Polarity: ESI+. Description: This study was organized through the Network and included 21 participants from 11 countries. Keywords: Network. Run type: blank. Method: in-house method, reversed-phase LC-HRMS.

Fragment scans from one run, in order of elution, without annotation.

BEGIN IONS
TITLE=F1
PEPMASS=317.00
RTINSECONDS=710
59.049 5
98.984 100
130.959 9
130.961 14
165.048 55
165.057 8
166.051 9
174.951 7
174.990 13
174.997 6
176.990 6
283.018 6
283.025 16
283.028 6
303.141 5
303.148 10
303.152 14
303.157 7
END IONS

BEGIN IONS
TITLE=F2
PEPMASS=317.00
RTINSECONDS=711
69.069 5
98.984 100
130.961 11
165.048 48
165.053 14
166.050 5
174.950 11
174.990 19
176.987 5
176.990 6
205.040 5
205.041 5
215.024 5
283.023 6
303.150 8
303.153 8
END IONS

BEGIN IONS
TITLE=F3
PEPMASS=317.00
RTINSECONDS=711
98.984 100
128.944 6
130.960 15
130.963 9
132.068 6
152.062 8
153.068 6
165.048 57
165.053 14
166.050 5
174.950 5
174.993 11
267.997 6
283.020 7
283.026 8
303.146 6
303.150 9
303.154 11
END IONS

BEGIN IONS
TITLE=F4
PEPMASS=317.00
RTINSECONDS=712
59.048 4
98.984 100
130.960 9
130.964 6
165.047 45
165.052 14
165.055 8
165.060 6
166.053 5
174.951 6
174.992 15
176.988 5
266.993 5
283.020 4
283.023 7
283.025 7
303.154 7
303.159 5
END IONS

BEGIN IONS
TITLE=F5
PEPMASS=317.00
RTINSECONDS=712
57.071 5
98.984 100
130.960 10
130.965 5
165.048 45
166.051 6
167.046 5
174.950 5
174.994 8
215.026 5
251.050 5
267.999 5
283.026 5
303.150 7
303.154 7
303.157 13
END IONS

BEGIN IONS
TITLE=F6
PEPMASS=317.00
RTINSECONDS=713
98.985 100
130.959 7
130.961 8
153.068 4
153.069 4
165.048 23
174.950 5
174.989 7
174.992 9
174.996 7
205.043 5
215.025 4
251.046 4
268.001 4
283.023 6
283.026 6
303.154 6
END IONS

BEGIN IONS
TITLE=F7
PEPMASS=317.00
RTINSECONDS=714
98.984 100
130.960 9
130.962 14
130.965 4
165.047 43
166.052 5
167.043 5
174.991 13
174.997 4
205.042 5
267.999 5
283.025 7
303.152 5
303.156 7
END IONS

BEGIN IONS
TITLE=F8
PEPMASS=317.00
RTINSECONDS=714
98.984 100
98.990 16
130.960 14
153.070 5
165.047 34
165.055 6
165.057 7
166.050 6
174.952 7
174.989 7
174.993 12
174.998 6
215.024 7
283.023 13
283.028 6
303.150 6
303.153 6
303.157 5
END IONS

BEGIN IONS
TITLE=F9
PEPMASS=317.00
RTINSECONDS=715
98.981 27
98.983 97
98.985 100
130.960 20
130.962 20
165.048 89
166.051 13
174.990 11
174.993 12
205.043 11
205.046 12
215.024 10
281.050 9
283.019 16
283.024 23
303.150 8
303.153 9
303.160 8
END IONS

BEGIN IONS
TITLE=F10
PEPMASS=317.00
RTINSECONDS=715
57.069 5
98.984 100
130.961 10
165.047 48
165.055 7
165.057 8
166.050 7
174.952 7
174.955 7
174.990 12
174.997 6
176.990 5
205.043 7
205.046 6
283.023 6
283.026 14
303.150 8
303.155 7
END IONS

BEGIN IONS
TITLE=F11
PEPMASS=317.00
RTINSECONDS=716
59.049 4
98.984 100
130.960 6
130.962 7
152.062 5
165.047 28
165.050 25
174.950 6
174.989 7
174.993 12
174.996 5
205.042 5
283.025 8
303.150 9
303.154 6
END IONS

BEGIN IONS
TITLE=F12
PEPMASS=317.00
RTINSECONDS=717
75.026 4
98.984 100
98.990 21
130.961 12
130.963 7
152.062 6
153.066 5
164.924 4
165.047 34
174.947 5
174.989 7
174.993 13
215.026 4
268.002 4
283.020 4
283.025 5
303.152 5
END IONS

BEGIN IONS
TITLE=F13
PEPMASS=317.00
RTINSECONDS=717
98.984 100
130.960 7
130.964 6
165.047 32
165.050 25
165.054 8
174.991 14
174.996 6
176.987 5
176.990 5
283.022 4
283.025 7
303.150 4
303.154 5
END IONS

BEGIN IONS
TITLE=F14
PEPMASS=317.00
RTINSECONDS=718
69.068 5
98.984 100
130.960 5
130.962 8
165.048 41
165.051 23
165.053 8
166.050 5
174.951 6
174.989 6
174.992 19
174.994 9
205.043 5
215.027 7
266.992 5
283.021 6
283.024 9
303.153 9
END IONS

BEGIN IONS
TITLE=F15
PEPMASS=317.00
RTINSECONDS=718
98.984 100
130.962 14
165.047 34
165.049 27
166.051 6
166.054 4
174.951 13
174.993 17
174.997 6
176.988 7
176.991 8
215.024 5
266.996 4
283.019 10
283.025 12
283.030 6
303.152 9
304.151 4
END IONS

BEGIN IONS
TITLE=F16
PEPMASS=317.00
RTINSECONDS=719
98.984 100
98.989 15
128.965 5
130.961 14
153.069 6
165.047 29
166.051 6
174.950 9
174.992 20
174.997 10
175.001 5
176.988 6
215.026 6
267.997 6
283.020 10
283.023 11
283.030 5
303.152 6
END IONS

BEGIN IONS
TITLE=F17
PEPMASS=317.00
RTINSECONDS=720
98.984 100
130.961 6
130.963 5
165.047 16
165.048 16
165.052 8
174.993 9
283.025 4
END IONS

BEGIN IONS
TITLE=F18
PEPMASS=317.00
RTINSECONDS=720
98.984 100
98.987 48
130.960 14
152.064 6
153.067 5
165.045 17
165.048 22
174.952 15
174.991 24
175.002 6
176.987 6
176.990 8
176.992 7
215.026 6
268.000 6
283.023 8
283.026 6
303.151 5
END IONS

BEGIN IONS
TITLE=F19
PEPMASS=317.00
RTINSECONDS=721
69.071 5
98.984 100
98.988 40
100.987 5
130.960 10
130.963 12
152.063 5
165.043 5
165.048 37
165.052 17
166.050 5
174.990 12
174.993 12
211.092 8
215.026 8
268.002 7
283.021 8
283.026 6
END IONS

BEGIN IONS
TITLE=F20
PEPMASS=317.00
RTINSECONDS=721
98.985 100
130.960 6
165.048 14
174.992 14
174.996 7
176.990 5
176.992 4
END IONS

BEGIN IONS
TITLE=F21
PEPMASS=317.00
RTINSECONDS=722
98.984 100
130.961 12
165.047 14
165.050 13
174.990 6
174.993 9
215.026 4
283.025 8
END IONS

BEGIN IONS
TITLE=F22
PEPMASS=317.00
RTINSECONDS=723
59.050 4
98.984 100
130.958 6
130.960 11
130.963 7
152.062 6
165.047 13
165.051 7
174.992 15
174.997 6
176.988 7
176.990 7
215.026 5
283.021 6
283.028 7
END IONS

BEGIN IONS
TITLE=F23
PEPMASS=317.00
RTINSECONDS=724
98.984 100
130.960 7
130.962 9
165.050 7
174.992 11
174.994 8
174.997 4
176.990 4
283.020 7
283.023 9
283.026 7
END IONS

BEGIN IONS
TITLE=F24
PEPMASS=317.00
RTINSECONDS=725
98.984 100
130.960 12
153.070 5
153.072 5
174.950 6
174.951 6
174.990 10
174.993 10
176.988 6
266.993 5
283.021 6
283.025 6
283.028 6
END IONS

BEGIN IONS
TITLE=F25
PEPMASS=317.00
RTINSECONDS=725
98.984 100
98.987 49
130.961 7
153.069 5
174.951 5
174.992 13
174.997 5
283.023 5
END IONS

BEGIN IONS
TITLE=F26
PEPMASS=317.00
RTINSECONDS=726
98.984 100
130.961 12
130.963 6
130.968 5
174.992 12
174.994 11
176.988 5
283.019 5
283.024 5
283.028 5
END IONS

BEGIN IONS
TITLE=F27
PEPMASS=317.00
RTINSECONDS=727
98.984 100
130.960 8
130.962 5
152.063 4
174.990 6
174.993 10
176.988 4
283.028 4
END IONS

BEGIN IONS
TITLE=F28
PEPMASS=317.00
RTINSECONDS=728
98.984 100
130.961 10
130.963 9
130.966 4
153.069 6
174.992 15
174.996 10
174.998 5
283.023 7
END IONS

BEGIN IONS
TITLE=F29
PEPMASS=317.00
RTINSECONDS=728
98.984 100
130.960 15
174.950 6
174.990 13
174.993 13
176.987 6
176.991 6
283.023 7
283.028 5
END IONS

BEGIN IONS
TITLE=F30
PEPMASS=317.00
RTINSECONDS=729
98.984 100
98.990 14
130.961 13
152.063 5
174.950 6
174.992 11
176.988 5
283.021 8
283.025 9
283.028 5
END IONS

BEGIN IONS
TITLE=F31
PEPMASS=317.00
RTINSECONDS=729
98.984 100
130.960 14
130.962 7
130.965 4
174.949 5
174.951 5
174.990 16
174.994 8
176.990 5
215.026 5
283.020 6
283.025 8
END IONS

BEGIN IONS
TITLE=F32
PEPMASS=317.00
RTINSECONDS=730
98.985 100
130.959 14
130.961 24
130.965 14
152.062 8
153.071 7
174.948 7
174.951 7
174.993 17
211.091 6
215.023 6
215.026 9
215.029 6
266.989 7
266.993 7
266.996 6
283.023 16
283.028 12
END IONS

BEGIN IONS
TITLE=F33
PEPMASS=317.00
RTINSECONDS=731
98.984 100
130.961 11
130.964 7
153.070 4
174.950 7
174.954 5
174.989 9
174.992 13
176.987 4
176.990 5
283.023 8
283.027 5
END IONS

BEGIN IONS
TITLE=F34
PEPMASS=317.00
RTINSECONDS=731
98.984 100
98.990 13
130.960 20
174.947 4
174.951 8
174.989 7
174.993 16
174.998 7
176.987 5
176.991 5
266.991 9
267.994 8
268.001 4
283.023 8
283.028 8
END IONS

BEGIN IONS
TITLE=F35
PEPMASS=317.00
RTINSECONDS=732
98.984 100
130.960 13
130.962 9
152.063 4
153.069 6
153.071 4
174.950 6
174.954 4
174.992 10
174.998 4
176.987 6
215.024 4
215.027 6
266.996 4
268.004 4
283.021 7
283.024 5
END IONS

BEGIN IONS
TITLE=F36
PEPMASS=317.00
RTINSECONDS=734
98.984 100
128.944 4
128.946 4
130.960 14
130.962 15
130.965 8
153.068 6
153.070 5
174.951 8
174.955 5
174.990 15
174.993 16
174.996 11
268.004 5
283.018 8
283.023 12
283.030 11
313.199 7
END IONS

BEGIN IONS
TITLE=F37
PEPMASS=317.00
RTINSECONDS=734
98.984 100
130.961 13
130.965 6
133.064 4
174.949 4
174.951 5
174.990 10
174.996 6
176.988 5
176.991 9
215.025 4
266.988 4
283.021 12
END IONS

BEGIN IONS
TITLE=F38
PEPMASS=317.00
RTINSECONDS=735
77.038 4
80.974 5
98.984 100
130.961 10
152.063 4
174.992 11
266.993 4
268.001 4
283.023 5
283.026 6
END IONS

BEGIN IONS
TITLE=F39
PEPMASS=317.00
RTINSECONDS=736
98.984 100
130.960 8
152.062 4
174.990 8
174.993 8
283.025 6
283.030 5
END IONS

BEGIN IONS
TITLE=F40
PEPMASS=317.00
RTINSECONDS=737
98.984 100
128.945 5
130.961 16
130.965 5
174.950 5
174.952 5
174.992 14
174.994 8
176.990 4
215.029 4
266.993 5
283.023 9
283.028 5
END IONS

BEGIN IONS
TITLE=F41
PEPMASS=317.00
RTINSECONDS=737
98.983 100
128.944 5
130.960 15
130.963 10
130.966 6
152.063 5
153.068 6
153.070 6
174.950 5
174.993 8
174.996 5
215.025 5
215.029 5
266.988 7
267.994 5
267.997 6
283.018 6
283.025 7
END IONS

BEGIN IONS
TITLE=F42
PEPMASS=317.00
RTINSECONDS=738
59.050 4
98.984 100
130.960 11
130.963 9
130.966 4
174.987 4
174.991 15
215.024 5
266.992 5
268.000 4
283.023 8
283.026 10
END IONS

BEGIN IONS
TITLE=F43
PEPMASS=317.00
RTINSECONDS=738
98.984 100
130.962 8
174.990 13
174.993 12
283.021 4
END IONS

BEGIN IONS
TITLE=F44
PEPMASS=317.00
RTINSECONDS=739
98.984 100
130.960 17
130.964 9
130.966 5
152.061 5
153.070 5
174.950 6
174.992 10
176.987 5
176.988 5
266.993 5
283.025 7
283.030 5
END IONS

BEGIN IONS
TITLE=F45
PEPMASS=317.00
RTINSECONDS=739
98.984 100
130.958 5
130.961 10
130.963 6
153.070 6
165.048 6
174.950 4
174.992 12
174.996 7
176.991 4
215.026 4
283.023 8
END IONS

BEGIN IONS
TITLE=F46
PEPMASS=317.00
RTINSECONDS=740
98.984 100
130.961 11
165.049 5
174.950 7
174.992 17
176.990 5
215.024 9
215.027 7
266.991 4
283.021 5
283.025 5
END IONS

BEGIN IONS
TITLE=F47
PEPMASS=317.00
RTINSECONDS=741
98.984 100
98.989 18
130.960 10
130.962 11
165.049 5
165.051 5
174.951 12
174.990 7
174.993 9
176.990 6
266.989 6
283.021 5
283.025 5
END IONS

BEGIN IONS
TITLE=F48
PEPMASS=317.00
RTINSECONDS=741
98.984 100
130.960 9
165.047 7
165.050 7
174.950 7
174.952 9
174.992 8
174.994 11
176.988 5
215.026 4
268.002 4
283.019 8
283.025 8
283.030 5
END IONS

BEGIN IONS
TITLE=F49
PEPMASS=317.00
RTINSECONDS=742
98.984 100
98.989 16
130.961 10
152.062 5
165.047 7
165.049 8
174.993 8
283.023 7
END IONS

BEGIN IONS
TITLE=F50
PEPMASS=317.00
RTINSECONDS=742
80.974 5
98.984 100
98.987 57
128.945 5
130.960 15
152.061 5
152.062 5
153.071 5
165.046 11
165.048 13
174.951 6
174.954 5
174.989 12
174.992 11
215.024 6
215.026 6
266.993 6
283.023 8
END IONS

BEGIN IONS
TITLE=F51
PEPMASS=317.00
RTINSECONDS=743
98.984 100
130.958 6
130.960 12
152.061 5
152.062 5
153.070 5
165.048 11
165.051 5
174.947 5
174.950 8
174.992 11
174.994 10
176.990 7
250.999 6
283.018 6
283.023 8
283.026 9
283.031 6
END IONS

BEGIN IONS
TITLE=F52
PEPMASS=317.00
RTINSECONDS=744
98.984 100
128.945 4
130.959 8
130.961 14
165.048 9
165.052 5
174.948 5
174.951 4
174.992 14
174.994 9
176.988 7
195.063 4
266.989 5
266.993 7
268.002 4
283.021 6
283.025 9
303.153 5
END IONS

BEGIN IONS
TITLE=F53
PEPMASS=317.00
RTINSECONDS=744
98.983 100
98.985 93
130.960 6
130.962 6
165.047 6
174.949 7
174.951 6
174.992 14
174.994 10
283.020 7
283.025 6
END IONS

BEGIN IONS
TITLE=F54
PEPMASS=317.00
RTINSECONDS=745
98.983 100
130.961 9
130.966 4
165.047 6
165.052 6
174.950 5
174.952 5
174.993 11
283.019 5
283.024 5
283.029 4
END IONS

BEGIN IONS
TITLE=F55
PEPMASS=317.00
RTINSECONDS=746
98.984 100
130.958 7
130.960 21
130.963 13
152.061 7
164.922 5
165.048 16
165.053 6
174.951 9
174.990 9
174.993 17
176.990 6
233.037 7
283.018 7
283.025 14
283.031 7
284.023 6
303.153 6
END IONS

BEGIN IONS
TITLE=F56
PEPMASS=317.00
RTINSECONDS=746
59.047 5
98.984 100
98.988 30
130.961 11
130.963 7
153.070 6
165.047 7
165.049 6
165.052 5
174.951 6
174.992 21
174.997 11
176.988 16
176.995 5
283.021 14
283.025 6
283.028 8
284.028 5
END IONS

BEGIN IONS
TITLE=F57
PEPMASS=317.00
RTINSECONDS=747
98.984 100
130.961 12
130.964 8
165.048 7
174.950 4
174.992 10
176.988 4
215.023 4
283.023 11
283.027 8
END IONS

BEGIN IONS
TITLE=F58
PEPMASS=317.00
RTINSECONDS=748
98.984 100
130.961 12
165.047 6
174.950 4
174.990 17
176.988 5
283.023 8
END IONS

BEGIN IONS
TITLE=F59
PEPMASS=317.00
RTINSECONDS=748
98.984 100
98.987 51
130.960 11
130.964 7
152.062 6
153.070 4
153.072 4
165.046 4
165.047 4
174.992 10
174.996 7
233.038 4
283.018 4
283.023 8
283.027 6
END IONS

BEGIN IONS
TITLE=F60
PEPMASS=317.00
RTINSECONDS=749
98.984 100
128.947 6
130.959 12
130.962 11
165.047 4
165.048 4
174.950 8
174.989 7
174.992 9
174.995 6
176.990 4
215.023 5
215.028 4
215.029 4
266.993 8
283.021 8
283.027 7
283.032 5
END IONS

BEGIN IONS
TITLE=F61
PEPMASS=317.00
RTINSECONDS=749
98.984 100
130.961 14
130.964 8
174.949 4
174.989 9
174.992 11
174.996 6
176.990 7
215.023 5
283.021 4
283.025 6
END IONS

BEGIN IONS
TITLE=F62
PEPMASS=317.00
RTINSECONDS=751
98.984 100
98.989 14
130.961 12
174.993 7
176.988 5
215.026 5
266.993 4
283.020 6
283.028 5
END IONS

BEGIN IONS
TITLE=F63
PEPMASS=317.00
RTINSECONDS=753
98.984 100
98.986 74
130.962 15
164.921 4
174.950 4
174.951 4
174.954 7
174.993 13
174.998 5
176.990 5
176.992 5
266.994 6
283.021 8
283.024 7
284.024 4
END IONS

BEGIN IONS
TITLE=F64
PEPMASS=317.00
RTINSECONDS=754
98.983 100
98.985 98
130.959 9
130.961 10
130.963 12
130.966 6
152.060 5
152.062 5
152.064 5
153.066 7
174.952 7
174.991 18
174.997 5
176.988 8
211.097 5
215.024 5
283.021 8
283.026 7
END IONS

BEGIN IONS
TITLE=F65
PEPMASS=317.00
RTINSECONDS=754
98.984 100
130.961 12
130.963 8
152.063 5
153.068 6
174.951 6
174.989 8
174.992 14
174.994 10
176.991 4
283.016 4
283.023 10
END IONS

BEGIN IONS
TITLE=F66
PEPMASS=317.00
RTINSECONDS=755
98.984 100
98.988 25
130.960 8
152.062 4
174.951 6
174.990 10
174.993 11
283.023 8
283.026 6
END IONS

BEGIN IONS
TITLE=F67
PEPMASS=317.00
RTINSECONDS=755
98.983 83
98.985 100
98.990 17
130.961 17
131.960 4
152.061 5
153.071 6
174.951 8
174.954 6
174.992 15
176.988 5
266.989 4
266.993 5
267.992 5
267.999 5
283.018 8
283.023 18
283.028 11
END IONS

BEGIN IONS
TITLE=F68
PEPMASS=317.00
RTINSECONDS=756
98.985 100
130.960 9
130.962 11
152.064 4
174.951 9
174.993 9
174.996 9
176.988 6
215.024 4
266.988 4
267.999 6
283.018 4
283.023 11
283.026 9
283.030 6
END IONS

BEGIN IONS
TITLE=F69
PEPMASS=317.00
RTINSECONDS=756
98.984 100
130.961 8
130.963 5
152.062 6
153.071 4
174.948 6
174.992 10
174.993 10
176.988 5
215.023 4
251.046 4
266.993 5
283.019 7
283.023 7
283.028 5
END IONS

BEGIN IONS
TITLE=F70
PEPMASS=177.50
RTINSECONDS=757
55.053 11
56.942 28
56.944 11
59.031 14
73.046 43
73.049 29
81.071 14
97.968 14
98.984 14
133.014 25
133.048 100
134.051 22
135.045 25
149.043 16
149.047 22
158.961 14
163.059 16
163.062 11
END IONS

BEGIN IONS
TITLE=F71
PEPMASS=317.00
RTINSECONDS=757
77.039 5
98.984 100
128.944 6
130.960 19
130.962 20
130.966 5
152.062 5
153.068 5
174.950 5
174.954 5
174.992 17
176.990 5
215.025 6
233.034 5
251.046 5
266.991 5
266.994 5
283.026 14
END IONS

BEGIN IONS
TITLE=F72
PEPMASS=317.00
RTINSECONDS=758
77.038 6
98.984 100
128.945 7
130.960 19
130.966 4
131.961 5
153.068 4
164.922 4
174.950 9
174.954 5
174.992 12
176.990 7
211.092 6
251.048 5
267.997 7
283.018 7
283.024 10
283.030 9
END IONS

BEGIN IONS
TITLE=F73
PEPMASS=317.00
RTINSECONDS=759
98.984 100
128.945 5
130.960 18
130.962 15
174.950 9
174.990 11
174.996 6
176.990 7
215.025 4
268.001 5
283.023 11
283.028 5
END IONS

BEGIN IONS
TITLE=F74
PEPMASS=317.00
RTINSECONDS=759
98.984 100
130.961 11
153.070 4
174.950 4
174.951 4
174.989 6
174.992 11
174.994 8
176.990 6
215.025 4
233.036 5
267.998 4
283.018 5
283.025 7
283.028 8
END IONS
